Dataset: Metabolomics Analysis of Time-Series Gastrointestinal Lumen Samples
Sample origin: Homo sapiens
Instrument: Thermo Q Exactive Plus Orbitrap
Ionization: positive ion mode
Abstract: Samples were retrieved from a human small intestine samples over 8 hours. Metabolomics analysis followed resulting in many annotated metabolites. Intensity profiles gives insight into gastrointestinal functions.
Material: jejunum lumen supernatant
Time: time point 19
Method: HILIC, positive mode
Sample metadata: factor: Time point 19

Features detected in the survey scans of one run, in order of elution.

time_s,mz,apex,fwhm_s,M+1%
608,291.9774,1.4e5,4,-
608,77.0387,1.7e6,4,8
608,223.9894,1.8e5,5,-
609,214.1443,4.6e5,4,-
611,100.0775,1.4e5,12,-
612,78.0422,1.4e5,5,-
612,142.9968,1.7e5,141,-
613,77.0387,1.8e6,4,-
614,114.0917,5.8e5,107,-
614,83.0606,5.8e5,11,-
616,163.1333,1.0e6,69,-
616,122.0968,8.0e5,18,-
616,214.1514,3.7e5,4,-
616,78.0421,1.3e5,4,-
617,214.0644,1.4e5,9,-
617,107.0706,1.6e5,12,-
618,139.1234,1.2e6,3,-
618,77.0387,1.9e6,8,-
619,471.2195,1.7e5,3,-
619,139.1233,1.3e6,2,-
619,102.1280,2.1e6,14,-
620,78.0422,1.5e5,7,-
620,60.0448,8.1e5,19,-
620,75.1000,1.2e6,11,-
620,142.0042,2.1e5,24,-
621,84.9599,9.7e5,11,-
621,100.1123,4.1e5,2,-
621,214.1448,4.9e5,1,-
622,88.1123,6.1e5,7,-
623,214.1127,2.3e5,11,-
623,220.9349,1.8e5,6,-
624,77.0387,1.8e6,5,-
624,142.0042,1.9e5,4,-
624,214.1480,6.7e5,7,-
626,60.0448,7.9e5,9,-
626,99.5314,4.9e5,8,-
626,385.9031,4.5e5,8,-
626,474.8345,4.3e5,9,-
626,162.0078,2.1e5,10,-
626,403.9137,2.0e5,4,-
626,380.8976,1.4e5,8,-
627,255.9449,1.2e6,10,7
627,232.9289,9.3e5,13,-
627,273.9555,6.5e5,13,-
627,362.8872,4.3e5,10,-
627,129.9793,3.6e5,6,-
627,79.0181,3.5e5,8,-
627,90.5261,3.1e5,6,-
627,492.8452,2.2e5,7,-
627,339.0696,2.2e5,10,-
627,296.9718,2.1e5,5,-
627,250.9393,1.9e5,10,-
627,171.0063,1.4e5,3,-
627,102.9705,5.0e5,9,-
627,73.0844,2.6e5,40,-
627,604.7925,1.6e5,7,-
628,214.9180,1.5e6,11,-
628,185.0240,7.5e5,8,-
628,126.9899,4.9e5,12,9
628,344.8763,4.1e5,9,-
628,88.9528,3.9e5,12,-
628,214.1093,3.6e5,12,-
628,214.0677,2.1e5,26,-
628,213.2291,1.6e5,4,-
628,383.4004,1.5e5,4,-
628,122.0968,7.5e5,9,-
628,412.8643,1.7e5,13,-
628,78.0422,1.4e5,9,-
629,83.0606,5.1e5,59,-
629,74.0847,1.9e5,27,-
629,77.0387,1.8e6,2,-
629,316.0535,1.7e5,13,-
630,214.1502,6.6e5,2,-
630,129.9818,1.9e5,8,-
630,391.2852,1.9e5,7,-
631,214.1454,6.5e5,5,-
631,214.1160,1.4e5,4,-
631,118.0654,2.1e6,8,-
633,118.0654,1.9e6,11,-
634,141.9590,8.7e5,18,-
634,116.1073,7.4e5,18,-
634,142.0042,2.1e5,9,-
634,103.1314,1.8e5,53,-
635,122.0967,7.2e5,3,-
636,77.0387,1.9e6,4,-
636,75.1000,1.1e6,3,-
636,111.0920,1.9e6,7,-
636,88.1123,7.0e5,17,-
636,105.0450,2.2e5,126,-
637,146.9808,4.8e5,152,-
637,282.9060,3.2e5,30,-
637,300.9165,2.2e5,21,-
638,60.0447,8.1e5,5,-
638,214.0624,1.6e5,12,-
639,214.1444,4.9e5,3,-
639,111.0920,1.6e6,2,-
639,139.1234,1.2e6,4,-
639,144.9826,1.0e6,280,-
639,122.0968,6.9e5,10,-
639,88.0234,1.8e5,2,-
639,214.1093,2.7e5,7,-
640,77.0387,1.8e6,5,-
641,111.0920,1.5e6,5,-
641,103.9559,1.6e5,25,-
641,102.1281,2.0e6,4,-
641,213.2284,1.4e5,13,-
641,214.1163,1.3e5,7,-
642,95.0494,7.3e5,38,-
642,60.0448,7.7e5,6,-
642,230.8906,1.5e5,16,-
643,139.1234,1.2e6,5,-
643,121.9665,1.9e5,9,-
643,118.0654,2.0e6,5,-
643,141.9590,1.2e6,8,-
643,214.0644,1.4e5,3,-
643,75.1000,1.0e6,8,-
643,100.0774,1.5e5,10,-
644,214.0336,7.6e5,6,12
644,117.1389,2.4e5,47,-
644,226.2174,1.8e5,11,-
644,152.9476,1.9e5,45,-
644,271.9173,2.6e5,42,-
645,75.1000,1.0e6,3,-
645,111.0920,1.5e6,2,-
645,248.9014,1.3e5,27,-
646,60.0448,7.4e5,6,-
646,142.0042,2.0e5,11,-
647,122.0967,6.5e5,3,-
647,224.2013,1.4e5,10,-
647,61.0400,3.9e5,50,-
647,78.0422,1.9e5,19,-
647,74.0941,1.7e5,8,-
647,74.0853,1.7e5,6,-
647,74.0994,1.7e5,4,-
648,118.0654,1.8e6,7,-
648,88.1123,6.6e5,7,-
648,142.0041,2.2e5,4,-
649,200.0745,1.7e5,72,-
649,77.0387,2.0e6,11,-
649,220.9350,1.8e5,36,-
650,111.0920,1.5e6,8,-
650,214.1093,3.9e5,28,-
650,214.0677,2.5e5,5,-
651,214.0304,5.7e5,5,-
651,60.0448,8.6e5,5,-
652,139.1234,1.2e6,7,-
652,122.0968,7.4e5,4,-
653,77.0387,2.0e6,4,-
653,214.1127,1.8e5,10,-
653,214.1423,1.7e5,3,-
653,214.1194,1.5e5,7,-
653,102.1280,2.0e6,6,-
654,214.0305,5.8e5,3,-
655,88.1123,6.7e5,5,-
655,111.0920,1.4e6,5,-
655,78.0422,1.3e5,1,-
655,214.0363,5.0e5,3,-
655,142.0041,2.2e5,3,-
656,214.1501,6.8e5,7,-
656,78.0422,1.4e5,3,-
657,60.0448,7.5e5,2,-
657,116.1073,6.6e5,9,-
657,91.0949,2.4e5,46,-
658,77.0387,2.1e6,3,-
658,214.1023,1.3e6,153,-
658,122.0968,6.6e5,8,-
658,74.0990,1.9e5,5,-
658,214.9573,1.7e5,2,-
658,213.2287,1.7e5,2,-
659,139.1234,9.9e5,3,-
659,74.1087,1.7e5,12,-
659,75.1000,1.0e6,5,-
659,141.9590,1.5e6,18,-
659,114.1110,2.4e5,9,-
660,102.1280,2.0e6,6,-
660,60.0448,7.5e5,3,-
660,88.1123,6.3e5,5,-
660,95.0494,8.2e5,16,-
661,142.0041,2.1e5,4,-
662,77.0387,1.9e6,5,-
663,95.0494,6.8e5,1,-
663,214.1500,6.1e5,5,-
663,142.0041,2.4e5,5,-
664,298.8784,1.9e5,24,-
664,158.0304,1.5e5,3,-
664,88.1123,6.8e5,4,-
664,214.0289,3.2e5,8,-
665,118.0654,2.0e6,9,-
665,111.0920,1.4e6,4,-
665,139.1234,1.0e6,11,-
666,95.0494,7.7e5,7,-
666,77.0387,1.9e6,2,8
666,214.1161,1.4e5,10,-
666,88.1123,6.4e5,2,-
666,74.0845,1.8e5,11,-
667,75.1000,1.0e6,3,-
667,214.0354,6.3e5,8,-
668,61.0400,4.9e5,35,-
668,60.0448,9.2e5,9,-
668,74.0995,1.7e5,5,-
